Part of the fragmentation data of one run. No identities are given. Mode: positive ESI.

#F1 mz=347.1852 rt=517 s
# Trace (below 10%)
95.0493, 109.1013, 121.1014, 135.0806, 143.0858, 149.0965, 159.0808, 169.1019, 175.1120, 185.1327, 187.1119, 229.1229
# Minor (10-30%)
81.0701, 93.0701, 95.0857, 105.0702, 107.0855, 109.0649, 119.0860, 131.0858, 133.1010, 145.1013, 157.1009, 159.1172, 161.0966, 171.1170, 199.1117, 201.1267, 269.1541, 283.1690, 287.1643, 301.1798, 311.1635, 329.2117
# Major (30-70%)
329.1744
# Dominant (above 70% of base peak)
347.1843

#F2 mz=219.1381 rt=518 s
# Trace (below 10%)
91.0542, 93.0699, 107.0857, 117.0699, 119.0856, 121.0650, 121.1012, 131.0856, 135.0441, 135.0806, 145.1014, 149.0599, 149.0964, 159.0811, 159.1171, 173.1326, 183.1170, 191.1067, 201.1276
# Minor (10-30%)
163.0756, 164.0835
# Dominant (above 70% of base peak)
177.0912, 219.1383

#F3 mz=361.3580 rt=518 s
# Trace (below 10%)
79.0545, 84.0810, 86.0965, 89.1075, 93.0701, 107.0856, 109.0648, 109.1013, 121.1012, 123.1168, 135.1166, 138.1281, 149.1328, 157.1014, 171.1166, 276.2687, 283.1690, 301.1416, 301.1798, 315.1589, 315.1950, 343.1535, 343.1912, 344.3318
# Minor (10-30%)
95.0856, 137.1327, 140.1435, 157.1704, 290.2842
# Dominant (above 70% of base peak)
81.0701, 361.3583

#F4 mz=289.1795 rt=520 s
# Trace (below 10%)
105.0705, 107.0857, 119.0858, 131.0861, 135.0805, 147.1169, 157.1011, 161.0965, 185.1330, 195.1168, 215.1071, 231.1381, 243.1378, 243.1747
# Minor (10-30%)
109.0650, 121.1014, 125.0599, 133.1013, 145.1016, 159.1172, 165.0910, 171.1171, 173.0970, 177.0920, 187.1119, 187.1482, 191.1073, 213.1279, 229.1207, 229.1580, 256.9636, 280.1978
# Major (30-70%)
85.0286
# Dominant (above 70% of base peak)
151.0757, 271.1693, 289.1794

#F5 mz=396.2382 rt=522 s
# Trace (below 10%)
81.0702, 97.0649, 109.0649, 109.1015, 119.0859, 125.0598, 133.1013, 135.1169, 140.1071, 143.0704, 145.1013, 156.1386, 157.1016, 161.0961, 161.1331, 172.1332, 179.1067, 214.1440, 223.0971, 285.1846
# Minor (10-30%)
93.0701, 95.0857, 107.0856, 115.0754, 121.1013, 123.0807, 137.0965, 163.1119, 360.2173, 396.2381
# Major (30-70%)
95.0493, 139.1118, 179.1433, 378.2285
# Dominant (above 70% of base peak)
83.0494, 165.0913

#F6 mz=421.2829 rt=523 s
# Trace (below 10%)
79.0545, 80.0497, 81.0702, 82.0654, 83.0857, 91.0543, 93.0701, 95.0857, 96.0809, 105.0700, 107.0858, 109.1014, 119.0856, 121.1013, 133.1014, 245.2270, 360.2303, 378.2407, 386.2470
# Minor (10-30%)
142.0267, 280.2636
# Major (30-70%)
94.0653
# Dominant (above 70% of base peak)
262.2531

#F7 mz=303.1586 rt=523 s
# Trace (below 10%)
83.0492, 83.0857, 107.0857, 111.0806, 125.0964, 135.0440, 151.0757, 153.0912, 157.1017, 159.0806, 161.0600, 161.0963, 163.0754, 173.0966, 175.1120, 177.0546, 178.0629, 185.0963, 187.0756, 197.1323, 199.1120, 201.1275, 209.0968, 219.1380, 225.1280, 267.1383, 285.1487, 285.1847
# Minor (10-30%)
201.0911, 202.0990, 203.1069, 227.1070, 243.1382, 261.1486
# Dominant (above 70% of base peak)
245.1174, 303.1588

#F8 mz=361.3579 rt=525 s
# Trace (below 10%)
79.0546, 84.0810, 86.0965, 93.0699, 95.0490, 99.0437, 105.0699, 107.0856, 109.1011, 121.1012, 123.1167, 127.0395, 135.0802, 135.1167, 138.1279, 145.1012, 149.0962, 149.1324, 159.1169, 171.1168, 199.1115, 255.1378, 269.1531, 283.1686, 290.2840, 297.1819, 325.1783, 329.1742, 343.1908, 344.3318
# Minor (10-30%)
95.0856, 137.1325, 140.1435, 157.1701
# Dominant (above 70% of base peak)
81.0701, 361.3582

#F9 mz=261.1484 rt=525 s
# Trace (below 10%)
81.0701, 91.0544, 95.0493, 95.0857, 105.0704, 107.0856, 109.0648, 119.0859, 143.0861, 149.0962, 155.0860, 169.1015, 171.1168, 173.0960, 183.1171, 187.0754, 187.1484, 201.0918, 203.1073, 219.1382, 225.1283, 229.1228, 243.1745
# Minor (10-30%)
131.0856, 133.1013, 145.1009, 159.0810, 159.1169, 161.0962, 173.1322, 197.1329, 201.1273, 215.1437, 243.1386
# Major (30-70%)
187.1118
# Dominant (above 70% of base peak)
261.1490

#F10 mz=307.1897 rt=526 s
# Minor (10-30%)
81.0700, 83.0494, 93.0698, 95.0855, 105.0698, 107.0855, 109.0647, 111.0805, 119.0857, 123.0806, 133.1013, 135.0808, 149.0961, 159.1170, 161.0963, 167.1070, 173.0964, 173.1323, 181.0860, 187.1116, 189.1275, 195.1013, 201.1278, 215.1430, 247.1334, 261.1477, 261.1853, 271.1689, 275.1638, 289.1429
# Major (30-70%)
86.0966, 121.1014, 145.1012, 233.1536, 289.1793
# Dominant (above 70% of base peak)
307.1895

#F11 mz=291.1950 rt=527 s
# Minor (10-30%)
93.0698, 95.0855, 97.0650, 111.0807, 119.0855, 121.1010, 123.0805, 131.0858, 133.1013, 135.0805, 145.1015, 147.1172, 149.0964, 157.1014, 161.0958, 171.1171, 173.1329, 175.1116, 177.0909, 185.1324, 189.1275, 199.1121, 213.1278, 217.1229, 231.1388, 233.1541, 245.1535, 255.1737, 273.1489
# Major (30-70%)
107.0857, 109.0650, 151.0756, 207.1378, 215.1434, 273.1847
# Dominant (above 70% of base peak)
291.1949

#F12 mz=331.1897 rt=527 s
# Trace (below 10%)
79.0545, 81.0701, 91.0545, 93.0698, 95.0855, 105.0697, 109.0649, 121.1013, 123.0442, 131.0856, 147.0805, 149.0965, 151.0759, 159.0804, 159.1164, 161.0959, 169.1015, 171.1170, 177.0908, 183.1167, 197.1322, 201.1275, 225.1278, 229.1230, 267.1738, 271.1328, 295.1685, 313.1437
# Minor (10-30%)
107.0856, 119.0856, 135.0806, 157.1012, 271.1683, 285.1851, 313.1793
# Dominant (above 70% of base peak)
331.1889

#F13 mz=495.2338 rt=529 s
# Trace (below 10%)
139.0367, 207.1726, 301.2366, 305.2082, 323.2193, 341.2297
# Minor (10-30%)
176.9926, 283.2265
# Major (30-70%)
117.0548, 495.2328
# Dominant (above 70% of base peak)
195.0032

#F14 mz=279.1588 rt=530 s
# Trace (below 10%)
93.0699, 95.0857, 105.0702, 107.0858, 117.0699, 119.0855, 121.0652, 121.1009, 131.0855, 133.1013, 135.0807, 135.1169, 143.0862, 145.1016, 147.1174, 149.0236, 149.0961, 159.0807, 161.0966, 173.0969, 173.1331, 177.0917, 177.1278, 187.1120, 191.1438, 201.1273, 205.1227, 215.1433, 233.1542, 247.1338, 261.1494
# Minor (10-30%)
81.0702, 159.1172, 163.0761
# Dominant (above 70% of base peak)
219.1383, 279.1584

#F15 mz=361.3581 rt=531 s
# Trace (below 10%)
79.0545, 84.0811, 86.0965, 89.1076, 91.0541, 93.0699, 95.0491, 105.0702, 119.0856, 121.1013, 133.1013, 135.0803, 135.1168, 137.1327, 138.1278, 143.0856, 149.1323, 161.0966, 177.0908, 187.1123, 283.1698, 297.1852, 315.1948, 329.1401, 329.1742, 343.1538, 343.1907, 344.3330
# Minor (10-30%)
95.0856, 107.0855, 109.1013, 140.1435, 157.1702, 290.2836
# Dominant (above 70% of base peak)
81.0701, 361.3583

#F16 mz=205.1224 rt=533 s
# Trace (below 10%)
81.0700, 91.0541, 97.1012, 109.1012, 119.0854, 121.0648, 123.1165, 131.9742, 135.0803, 143.0855, 147.1167, 149.0595, 159.0806, 163.1484, 177.1273
# Minor (10-30%)
79.0544, 85.0287, 93.0700, 95.0857, 99.0441, 105.0702, 111.0441, 113.9638, 117.0701, 121.1012, 131.0857, 135.1169, 149.0961, 149.1327, 159.1167, 163.0755, 163.1120, 187.1123
# Major (30-70%)
107.0856, 145.1015
# Dominant (above 70% of base peak)
205.1223

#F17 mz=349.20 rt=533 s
# Trace (below 10%)
117.0702, 123.0804, 135.0804, 147.1169, 161.0965, 173.0965, 185.1326, 189.1274, 203.1078, 271.1693
# Minor (10-30%)
81.0702, 91.0543, 93.0700, 95.0855, 105.0699, 107.0858, 109.1014, 119.0850, 121.1012, 131.0856, 133.1013, 145.1012, 147.0806, 149.0967, 159.1171, 171.1171, 183.1169, 187.1118, 197.1330, 201.1277, 285.1849, 289.1805, 303.1954, 313.1797, 331.1905
# Dominant (above 70% of base peak)
349.2000

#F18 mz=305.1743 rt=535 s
# Trace (below 10%)
79.0545, 109.0649, 123.0804, 131.0860, 133.1015, 161.0967, 173.1327, 175.1116, 189.0909, 189.1277, 213.1279, 227.1439
# Minor (10-30%)
81.0702, 93.0701, 95.0857, 107.0855, 109.1013, 119.0858, 121.1015, 145.1014, 147.0807, 149.0599, 151.0757, 157.1014, 159.1171, 165.0911, 171.1174, 185.1325, 187.1118, 241.1587, 245.1536, 259.1687, 269.1533, 287.1994
# Major (30-70%)
287.1639
# Dominant (above 70% of base peak)
305.1734

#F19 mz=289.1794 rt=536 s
# Trace (below 10%)
81.0701, 91.0542, 93.0699, 95.0855, 105.0702, 107.0856, 119.0860, 121.0649, 123.0804, 133.1014, 135.0807, 145.1015, 147.0805, 159.1169, 161.0965, 171.1174, 173.0965, 173.1323, 177.0915, 189.1276, 192.1149, 213.1274, 215.1065, 229.1232, 231.1383, 243.1752
# Minor (10-30%)
109.0650, 121.1013, 149.0962, 151.0757, 187.1121, 191.1069, 229.1586
# Major (30-70%)
271.1693
# Dominant (above 70% of base peak)
149.0600, 289.1794

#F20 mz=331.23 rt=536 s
# Major (30-70%)
81.0701, 91.0543, 93.0701, 95.0854, 97.0650, 109.0649, 117.0702, 119.0857, 129.0699, 131.0855, 135.0807, 143.0857, 145.1014, 149.0963, 155.0857, 157.1017, 159.1168, 161.0964, 171.1168, 173.0964, 183.1171, 185.0967, 187.1121, 197.1330, 211.1128, 229.1223, 269.1898, 285.1842, 299.1994, 331.2263
# Dominant (above 70% of base peak)
107.0857, 109.1013, 111.1170, 159.0808, 169.1012, 313.1793

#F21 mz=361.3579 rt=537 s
# Trace (below 10%)
79.0545, 84.0810, 93.0701, 95.0491, 99.0807, 105.0699, 109.0648, 109.1012, 119.0857, 123.1167, 131.0856, 133.1011, 135.1169, 137.1329, 145.1016, 149.1328, 159.1171, 255.1396, 255.1735, 269.1530, 301.1444, 315.1584, 325.1803, 329.1376, 329.1748, 343.1540, 344.3320
# Minor (10-30%)
95.0857, 107.0858, 121.1013, 140.1438, 157.1702, 290.2843, 343.1908
# Major (30-70%)
81.0701
# Dominant (above 70% of base peak)
361.3585

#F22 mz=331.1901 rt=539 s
# Trace (below 10%)
91.0542, 97.0650, 109.0649, 121.1011, 123.0806, 143.0858, 149.0964, 151.0754, 157.1019, 159.0807, 161.0958, 169.1012, 183.1166, 185.1328, 187.1117, 211.1117, 225.1279, 267.1741, 271.1701, 295.1714, 295.2265
# Minor (10-30%)
81.0701, 93.0701, 95.0854, 105.0698, 107.0857, 119.0856, 131.0860, 133.1016, 145.1014, 159.1172, 171.1169, 229.1228, 285.1848, 313.1792
# Dominant (above 70% of base peak)
331.1893

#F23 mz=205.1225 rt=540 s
# Trace (below 10%)
79.0544, 85.0282, 91.0543, 109.0649, 119.0857, 131.9741, 133.1015, 135.0439, 137.0964, 145.0651, 147.0802, 149.0599, 159.0809, 177.1271
# Minor (10-30%)
81.0701, 93.0700, 95.0855, 105.0698, 107.0857, 109.1013, 113.9637, 117.0699, 121.0287, 121.0649, 121.1013, 131.0856, 135.1171, 149.1330, 159.1171, 163.0760, 163.1121, 187.1120
# Major (30-70%)
95.0493, 122.0728, 145.1014
# Dominant (above 70% of base peak)
205.1225

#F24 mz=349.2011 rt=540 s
# Trace (below 10%)
151.0758, 169.1020, 171.1170, 201.1273, 233.1171
# Minor (10-30%)
79.0545, 81.0700, 91.0542, 93.0700, 95.0857, 105.0699, 107.0859, 109.1015, 117.0700, 119.0856, 121.1014, 131.0854, 133.1013, 135.0807, 143.0854, 145.1013, 149.0965, 157.1012, 159.1171, 161.0968, 173.1328, 175.1123, 183.1171, 187.1119, 285.1843, 289.1797, 303.1950, 311.1615, 313.1794, 331.1904
# Dominant (above 70% of base peak)
349.1996

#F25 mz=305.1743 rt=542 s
# Minor (10-30%)
81.0702, 93.0699, 95.0859, 99.0441, 105.0699, 107.0856, 109.0650, 119.0857, 121.1012, 131.0856, 135.0805, 137.0959, 143.0856, 145.1016, 147.0808, 151.0757, 157.1012, 159.1176, 161.0960, 171.1172, 173.0965, 175.1119, 185.1326, 187.1117, 193.0866, 217.1228, 227.1438, 241.1586, 245.1535, 269.1536, 287.2000
# Major (30-70%)
165.0912, 179.0708, 259.1690, 287.1640
# Dominant (above 70% of base peak)
305.1735

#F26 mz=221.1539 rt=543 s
# Trace (below 10%)
79.0545, 81.0701, 85.0650, 95.0858, 109.0650, 117.0701, 121.1011, 123.0806, 129.0700, 133.0650, 137.0598, 137.0960, 143.0859, 153.0910, 165.0912, 175.1117, 179.1071, 203.1074
# Minor (10-30%)
85.0287, 91.0543, 93.0700, 107.0856, 109.1014, 133.1013, 139.0757, 145.1014, 147.0808, 161.0964, 171.1171, 203.1434
# Major (30-70%)
105.0700, 119.0857, 161.1328, 189.1276, 221.1538
# Dominant (above 70% of base peak)
147.1170

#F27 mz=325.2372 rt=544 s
# Trace (below 10%)
97.0649, 99.0805, 109.0650, 111.0805, 117.0699, 123.0799, 137.0963, 149.0964, 151.1117
# Minor (10-30%)
79.0545, 83.0857, 91.0544, 105.0700, 119.0856, 123.1168, 125.0963, 147.1175, 149.1323, 159.1172, 173.1325, 187.1479, 205.1955, 307.2262, 325.2383
# Major (30-70%)
81.0701, 93.0700, 95.0856, 107.0857, 109.1013, 131.0857, 133.1012, 145.1014
# Dominant (above 70% of base peak)
121.1013, 135.1169, 215.1799, 233.1902

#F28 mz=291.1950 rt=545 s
# Trace (below 10%)
85.0650, 95.0492, 95.0857, 107.0857, 119.0859, 133.1013, 137.0966, 145.1013, 147.1169, 149.0963, 157.1013, 159.1169, 161.0961, 161.1326, 171.1168, 173.1329, 177.0917, 185.1331, 189.1281, 203.1435, 211.1485, 215.1435, 217.1229, 227.1800, 233.1536, 245.1897, 273.1510
# Minor (10-30%)
175.1120, 213.1639, 229.1588, 231.1389, 231.1744, 255.1743, 259.1328
# Major (30-70%)
291.1950
# Dominant (above 70% of base peak)
273.1848

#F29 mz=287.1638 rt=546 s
# Trace (below 10%)
81.0702, 91.0544, 95.0855, 105.0700, 109.0648, 143.0858, 149.0960, 159.0809, 159.1169, 161.0598, 161.0966, 165.0909, 171.1170, 185.1319, 227.1432, 229.1226, 237.1851, 245.1536
# Minor (10-30%)
79.0545, 93.0698, 99.0442, 107.0858, 111.0442, 117.0702, 119.0855, 121.1013, 131.0857, 133.0652, 135.0807, 145.1012, 147.0802, 157.1014, 177.0908, 241.1588, 269.1535
# Dominant (above 70% of base peak)
287.1629

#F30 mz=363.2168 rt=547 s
# Trace (below 10%)
81.0700, 84.0809, 93.0699, 95.0855, 101.0598, 107.0855, 109.0649, 109.1012, 119.0855, 121.1011, 123.0805, 133.1011, 135.0809, 149.0961, 151.0755, 157.1012, 159.1170, 161.0964, 173.0961, 173.1328, 187.1118, 211.1480, 229.1224, 275.1272, 285.1841, 289.1429, 313.1790, 327.1951, 331.1530, 345.1691
# Minor (10-30%)
215.1072, 271.1685, 331.1901, 345.2060
# Major (30-70%)
129.0547
# Dominant (above 70% of base peak)
363.2167

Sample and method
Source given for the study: environmental samples
Mass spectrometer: Q Exactive
Latitude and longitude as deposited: 34.85 N, 121.45 W
Material: seawater dissolved organic matter
Method: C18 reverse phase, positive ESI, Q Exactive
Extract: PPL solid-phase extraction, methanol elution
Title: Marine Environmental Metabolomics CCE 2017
